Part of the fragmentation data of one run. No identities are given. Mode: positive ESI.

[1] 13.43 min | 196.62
mz rel_int
55.34 0.52
65.03 0.07
73.58 0.12
73.59 0.48
73.59 0.12
82.99 0.19
87.37 0.10
87.39 0.22
87.41 0.13
93.96 0.09
96.11 0.06
109.57 0.08
118.94 0.07
182.76 0.09
183.41 0.08
196.53 0.09
196.55 0.26
196.58 0.32
196.62 1.00
196.67 0.13
196.70 0.31

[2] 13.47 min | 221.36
mz rel_int
73.57 0.03
73.58 0.16
82.99 0.05
87.39 0.07
87.41 0.04
135.17 0.02
183.48 0.03
196.54 0.10
196.62 0.31
196.70 0.10
202.01 0.56
221.36 1.00

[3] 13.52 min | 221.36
mz rel_int
71.91 0.02
73.59 0.15
81.93 0.03
82.99 0.06
87.36 0.04
87.39 0.07
87.40 0.03
93.86 0.02
115.84 0.03
131.98 0.02
143.54 0.03
157.17 0.02
159.92 0.02
183.41 0.03
183.48 0.03
196.54 0.11
196.57 0.08
196.62 0.32
196.67 0.07
196.70 0.10
196.78 0.03
199.04 0.02
201.92 0.16
202.01 0.57
202.09 0.15
202.18 0.03
204.54 0.03
221.36 1.00
221.40 0.04
221.71 0.03

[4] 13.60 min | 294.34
mz rel_int
73.58 0.13
83.00 0.06
87.36 0.04
87.39 0.08
93.06 0.02
135.14 0.03
140.45 0.03
157.02 0.02
165.92 0.02
182.76 0.03
182.83 0.03
183.48 0.04
196.49 0.03
196.54 0.11
196.57 0.08
196.62 0.32
196.67 0.06
196.70 0.09
201.92 0.16
202.01 0.57
202.09 0.14
221.33 0.04
221.36 1.00
221.39 0.03
249.68 0.03
294.32 0.46

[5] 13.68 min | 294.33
mz rel_int
73.59 0.15
83.00 0.05
83.59 0.02
87.39 0.07
130.08 0.03
141.77 0.03
156.65 0.02
196.54 0.09
196.62 0.33
196.70 0.10
201.92 0.16
202.01 0.56
212.25 0.02
221.35 1.00
227.49 0.02
263.59 0.03
294.35 0.46

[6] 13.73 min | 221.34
mz rel_int
73.58 0.07
73.59 0.14
75.60 0.02
83.00 0.05
87.36 0.04
87.39 0.07
93.93 0.02
95.07 0.02
103.78 0.03
113.69 0.02
123.95 0.02
129.09 0.03
130.41 0.02
183.41 0.04
196.54 0.11
196.57 0.07
196.62 0.34
196.65 0.03
196.67 0.06
196.70 0.10
201.92 0.16
202.01 0.56
202.09 0.16
202.18 0.03
221.34 1.00

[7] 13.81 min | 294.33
mz rel_int
73.16 0.03
73.58 0.05
73.58 0.16
83.00 0.06
87.36 0.03
87.39 0.07
115.94 0.02
117.84 0.03
126.98 0.03
140.50 0.03
183.48 0.04
183.91 0.03
196.49 0.04
196.53 0.03
196.54 0.11
196.57 0.10
196.62 0.33
196.67 0.07
196.70 0.10
201.93 0.14
202.01 0.58
202.09 0.13
221.34 1.00
264.35 0.03
292.02 0.03
294.29 0.09
294.32 0.49

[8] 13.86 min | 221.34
mz rel_int
58.06 0.03
60.36 0.03
73.58 0.14
74.31 0.03
83.00 0.07
87.39 0.06
117.01 0.02
120.05 0.03
120.35 0.03
196.54 0.10
196.62 0.34
196.70 0.10
201.92 0.15
202.01 0.59
221.34 1.00

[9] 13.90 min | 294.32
mz rel_int
74.14 0.02
83.00 0.05
87.39 0.07
87.41 0.04
87.96 0.02
136.44 0.03
138.37 0.03
143.17 0.02
176.47 0.02
196.62 0.33
196.70 0.09
202.01 0.56
221.33 1.00
275.79 0.03
294.36 0.42

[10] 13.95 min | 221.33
mz rel_int
55.00 0.02
60.05 0.03
64.02 0.02
73.58 0.06
73.59 0.12
78.01 0.02
79.89 0.02
82.99 0.05
87.39 0.07
122.09 0.02
192.16 0.02
195.23 0.03
196.54 0.10
196.62 0.32
196.70 0.10
202.01 0.55
214.16 0.03
221.33 1.00

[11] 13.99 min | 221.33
mz rel_int
61.01 0.02
73.58 0.17
83.00 0.07
87.39 0.06
111.04 0.02
126.84 0.02
140.11 0.02
180.79 0.02
183.48 0.04
196.54 0.10
196.62 0.35
196.70 0.12
196.78 0.03
201.66 0.03
202.01 0.57
221.29 0.04
221.34 1.00

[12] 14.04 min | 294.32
mz rel_int
73.58 0.10
82.41 0.03
82.99 0.06
87.39 0.07
100.15 0.03
147.69 0.03
196.54 0.10
196.62 0.32
196.70 0.10
202.01 0.55
221.32 1.00
245.35 0.03
294.32 0.36

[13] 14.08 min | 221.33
mz rel_int
73.58 0.11
82.99 0.05
87.39 0.07
176.17 0.02
182.61 0.03
183.41 0.03
187.59 0.03
196.54 0.12
196.62 0.33
196.70 0.12
201.66 0.03
202.01 0.59
221.32 1.00

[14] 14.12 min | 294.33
mz rel_int
73.59 0.13
74.09 0.03
79.50 0.03
82.99 0.06
87.39 0.07
87.41 0.03
93.84 0.03
182.76 0.03
196.55 0.11
196.58 0.09
196.63 0.32
196.65 0.04
196.67 0.06
196.70 0.10
196.79 0.03
201.66 0.03
201.92 0.15
202.01 0.57
202.09 0.17
221.33 1.00
249.74 0.03
255.17 0.02
268.29 0.02
289.46 0.03
294.36 0.46
294.46 0.03

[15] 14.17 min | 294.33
mz rel_int
73.58 0.13
82.99 0.06
87.39 0.07
91.88 0.03
126.43 0.03
140.18 0.02
149.08 0.03
152.52 0.03
193.86 0.02
196.54 0.08
196.62 0.32
196.70 0.11
202.01 0.55
221.33 1.00
294.33 0.44

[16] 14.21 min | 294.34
mz rel_int
73.58 0.13
77.91 0.02
82.99 0.07
85.02 0.03
87.39 0.05
89.52 0.02
99.98 0.02
101.66 0.02
196.39 0.03
196.54 0.09
196.63 0.31
196.70 0.08
201.92 0.15
202.01 0.58
202.09 0.14
221.33 1.00
227.77 0.02
276.53 0.03
294.31 0.43

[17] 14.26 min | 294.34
mz rel_int
71.17 0.03
73.58 0.14
79.60 0.02
82.99 0.06
87.39 0.06
138.00 0.03
140.11 0.03
145.95 0.02
183.41 0.03
196.55 0.10
196.62 0.34
196.70 0.10
202.01 0.55
205.94 0.02
221.32 1.00
281.69 0.03
294.33 0.41

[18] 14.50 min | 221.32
mz rel_int
59.96 0.03
63.30 0.03
72.02 0.02
73.58 0.16
82.99 0.04
87.36 0.04
87.37 0.03
87.39 0.08
87.41 0.03
104.23 0.03
119.99 0.02
120.02 0.03
132.90 0.02
183.55 0.03
196.54 0.12
196.57 0.07
196.62 0.33
196.65 0.04
196.67 0.06
196.70 0.10
196.75 0.03
201.92 0.15
202.01 0.57
202.09 0.14
209.20 0.02
221.33 1.00

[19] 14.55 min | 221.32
mz rel_int
65.98 0.02
73.57 0.04
73.58 0.14
82.99 0.06
85.07 0.02
87.37 0.04
87.39 0.07
91.58 0.03
99.03 0.03
129.99 0.02
140.50 0.03
142.08 0.02
179.15 0.02
180.91 0.02
183.48 0.03
196.50 0.04
196.55 0.10
196.58 0.08
196.63 0.31
196.66 0.04
196.67 0.06
196.71 0.10
201.44 0.03
201.93 0.16
202.01 0.54
202.09 0.16
221.32 1.00

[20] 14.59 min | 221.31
mz rel_int
62.01 0.02
73.57 0.14
74.30 0.03
77.58 0.03
82.23 0.03
82.99 0.06
87.06 0.02
87.36 0.03
87.37 0.03
87.39 0.08
87.41 0.05
94.06 0.03
115.01 0.02
130.16 0.03
183.41 0.03
183.48 0.04
196.54 0.12
196.57 0.08
196.62 0.32
196.67 0.05
196.70 0.10
201.93 0.15
202.01 0.57
202.09 0.14
202.18 0.03
221.19 0.03
221.31 1.00

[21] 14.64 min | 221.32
mz rel_int
71.00 0.02
73.59 0.11
82.99 0.05
86.09 0.02
87.39 0.06
89.89 0.02
151.01 0.02
163.01 0.03
182.93 0.03
196.54 0.10
196.62 0.33
196.70 0.08
202.01 0.58
206.31 0.03
216.08 0.03
221.32 1.00

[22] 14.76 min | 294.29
mz rel_int
73.58 0.14
82.99 0.08
87.37 0.03
87.39 0.06
147.67 0.04
150.90 0.03
160.81 0.02
183.48 0.04
196.55 0.10
196.63 0.34
196.71 0.11
202.01 0.57
208.06 0.03
218.75 0.03
221.32 1.00
294.30 0.46

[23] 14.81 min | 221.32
mz rel_int
67.03 0.02
73.58 0.15
82.99 0.07
87.39 0.06
113.48 0.03
130.89 0.03
196.55 0.09
196.63 0.33
196.71 0.09
201.93 0.17
202.01 0.56
202.09 0.16
209.97 0.03
221.33 1.00

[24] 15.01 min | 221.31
mz rel_int
53.11 0.03
73.57 0.18
80.27 0.03
82.99 0.06
85.91 0.03
87.39 0.06
108.19 0.03
120.20 0.03
139.88 0.03
176.60 0.03
194.99 0.02
195.13 0.02
196.53 0.03
196.54 0.10
196.57 0.08
196.62 0.33
196.67 0.06
196.70 0.09
201.93 0.15
202.01 0.57
202.09 0.14
221.28 0.05
221.30 0.03
221.32 1.00
221.36 0.03

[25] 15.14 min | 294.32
mz rel_int
73.58 0.17
75.15 0.02
76.01 0.02
82.99 0.05
87.37 0.03
87.39 0.05
87.41 0.04
113.34 0.03
132.03 0.02
163.94 0.03
180.05 0.02
182.77 0.03
196.55 0.10
196.58 0.09
196.63 0.32
196.65 0.05
196.68 0.08
196.71 0.11
201.93 0.17
202.01 0.56
202.09 0.16
212.82 0.02
218.15 0.02
221.31 0.03
221.33 1.00
221.35 0.04
251.82 0.02
268.08 0.02
294.11 0.02
294.30 0.48
294.34 0.06

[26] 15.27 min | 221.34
mz rel_int
71.88 0.02
73.57 0.15
81.03 0.02
83.00 0.04
87.39 0.07
88.06 0.02
89.59 0.02
112.92 0.02
174.27 0.03
183.41 0.03
196.54 0.10
196.62 0.33
196.70 0.10
201.93 0.16
202.01 0.57
221.34 1.00

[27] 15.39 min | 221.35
mz rel_int
73.56 0.11
82.99 0.06
83.95 0.02
85.91 0.02
87.39 0.06
99.55 0.03
139.97 0.02
154.86 0.02
183.48 0.04
196.55 0.11
196.63 0.30
196.71 0.11
202.01 0.57
221.35 1.00

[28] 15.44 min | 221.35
mz rel_int
56.15 0.03
59.02 0.02
73.56 0.17
82.99 0.07
87.39 0.07
97.51 0.03
183.26 0.04
196.54 0.11
196.62 0.33
196.70 0.10
202.01 0.56
204.46 0.03
221.35 1.00

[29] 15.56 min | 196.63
mz rel_int
55.34 0.51
55.34 0.08
60.92 0.08
73.58 0.41
73.59 0.10
82.99 0.15
86.39 0.09
87.10 0.08
87.37 0.09
87.39 0.20
87.40 0.11
87.41 0.09
88.97 0.10
90.35 0.08
98.94 0.07
179.10 0.07
183.04 0.10
183.40 0.08
193.86 0.06
196.54 0.34
196.57 0.25
196.62 1.00
196.67 0.17
196.70 0.33

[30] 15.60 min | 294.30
mz rel_int
73.57 0.04
73.58 0.12
74.10 0.02
80.73 0.03
82.99 0.05
85.95 0.02
87.36 0.03
87.39 0.06
87.41 0.04
115.12 0.03
115.84 0.02
168.06 0.02
176.60 0.03
183.48 0.03
196.54 0.11
196.57 0.09
196.59 0.05
196.62 0.34
196.67 0.05
196.70 0.10
199.29 0.03
201.92 0.17
202.01 0.56
202.09 0.16
221.35 1.00
289.87 0.03
294.30 0.44

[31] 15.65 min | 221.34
mz rel_int
65.94 0.03
67.06 0.02
73.58 0.16
73.58 0.03
82.99 0.05
84.51 0.02
87.37 0.03
87.39 0.07
87.41 0.03
96.08 0.02
97.76 0.02
111.01 0.02
120.85 0.02
140.08 0.02
142.51 0.02
183.11 0.03
193.72 0.02
196.53 0.03
196.55 0.11
196.58 0.08
196.63 0.31
196.67 0.05
196.70 0.10
201.93 0.16
202.01 0.56
202.09 0.17
221.34 1.00

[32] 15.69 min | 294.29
mz rel_int
73.59 0.03
73.88 0.02
79.31 0.02
80.34 0.03
82.99 0.05
87.37 0.04
87.39 0.06
89.89 0.03
94.96 0.02
137.66 0.03
156.93 0.02
158.22 0.03
195.67 0.03
196.50 0.03
196.54 0.11
196.57 0.07
196.62 0.33
196.67 0.05
196.70 0.10
201.93 0.16
202.01 0.58
202.09 0.16
202.18 0.03
208.88 0.02
221.31 0.03
221.33 1.00
221.76 0.02
285.82 0.02
294.22 0.04
294.29 0.11
294.32 0.46

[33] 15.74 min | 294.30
mz rel_int
73.58 0.13
82.11 0.02
82.99 0.06
87.39 0.06
111.37 0.03
143.94 0.03
179.02 0.03
183.40 0.03
196.54 0.12
196.62 0.30
196.70 0.09
201.93 0.15
202.01 0.56
202.10 0.15
206.84 0.02
209.17 0.02
221.34 1.00
249.97 0.03
294.32 0.46

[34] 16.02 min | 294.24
mz rel_int
75.32 0.03
82.99 0.07
87.39 0.07
89.91 0.03
134.88 0.02
140.56 0.03
174.14 0.02
180.18 0.02
183.41 0.04
196.54 0.08
196.62 0.33
196.70 0.10
202.01 0.56
209.84 0.03
216.12 0.02
221.34 1.00
294.27 0.40

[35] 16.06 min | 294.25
mz rel_int
73.55 0.08
73.56 0.12
76.89 0.03
82.99 0.05
83.81 0.02
87.39 0.06
87.40 0.03
87.41 0.04
88.75 0.03
89.89 0.04
98.64 0.03
99.56 0.02
116.99 0.03
138.00 0.03
141.89 0.02
183.48 0.03
196.55 0.10
196.58 0.08
196.63 0.33
196.68 0.08
196.71 0.08
196.82 0.03
200.19 0.02
201.93 0.17
202.01 0.55
202.09 0.16
221.33 1.00
294.24 0.33

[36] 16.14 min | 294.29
mz rel_int
73.55 0.03
73.57 0.15
82.90 0.02
82.99 0.06
86.92 0.02
87.39 0.07
87.41 0.03
107.97 0.02
112.14 0.02
135.91 0.02
144.09 0.03
151.17 0.02
156.95 0.03
196.53 0.03
196.54 0.09
196.57 0.09
196.62 0.33
196.65 0.04
196.67 0.05
196.70 0.09
196.72 0.03
196.79 0.03
200.60 0.03
201.93 0.17
202.02 0.56
202.10 0.15
202.18 0.04
215.63 0.02
221.34 1.00
267.16 0.03
285.54 0.03
294.26 0.44
294.32 0.04

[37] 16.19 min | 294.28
mz rel_int
73.56 0.06
73.56 0.12
82.99 0.07
87.39 0.07
87.41 0.04
98.58 0.02
111.44 0.02
122.82 0.02
135.63 0.03
167.80 0.03
183.40 0.03
196.49 0.03
196.54 0.11
196.57 0.09
196.62 0.34
196.67 0.06
196.70 0.11
201.93 0.15
202.01 0.56
202.04 0.03
202.10 0.13
202.18 0.03
221.36 1.00
294.19 0.06
294.24 0.33

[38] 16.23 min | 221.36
mz rel_int
59.01 0.02
69.08 0.02
73.56 0.04
73.57 0.06
73.57 0.14
73.58 0.02
82.94 0.02
82.99 0.06
85.43 0.03
87.37 0.02
87.39 0.09
109.89 0.03
147.34 0.03
150.08 0.02
151.03 0.02
165.80 0.02
183.04 0.03
193.99 0.02
196.50 0.03
196.54 0.09
196.58 0.07
196.60 0.03
196.62 0.33
196.67 0.05
196.70 0.10
201.93 0.15
202.01 0.57
202.10 0.15
221.36 1.00

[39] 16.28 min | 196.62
mz rel_int
53.00 0.06
55.34 0.47
59.09 0.10
70.02 0.07
73.09 0.07
73.57 0.28
73.58 0.32
83.00 0.17
87.37 0.11
87.39 0.18
124.10 0.07
140.45 0.12
162.81 0.08
170.81 0.07
183.40 0.12
183.48 0.10
196.50 0.10
196.55 0.32
196.58 0.26
196.62 1.00
196.65 0.09
196.67 0.17
196.70 0.35
196.95 0.07

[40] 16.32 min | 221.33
mz rel_int
52.98 0.02
73.56 0.04
73.57 0.17
83.00 0.05
87.39 0.06
89.83 0.04
132.07 0.02
143.65 0.03
160.33 0.03
196.55 0.11
196.63 0.31
196.71 0.09
202.01 0.54
221.34 1.00

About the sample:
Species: Actinomycetes
Project: T ISH SEVEN STRAIN MODELLING
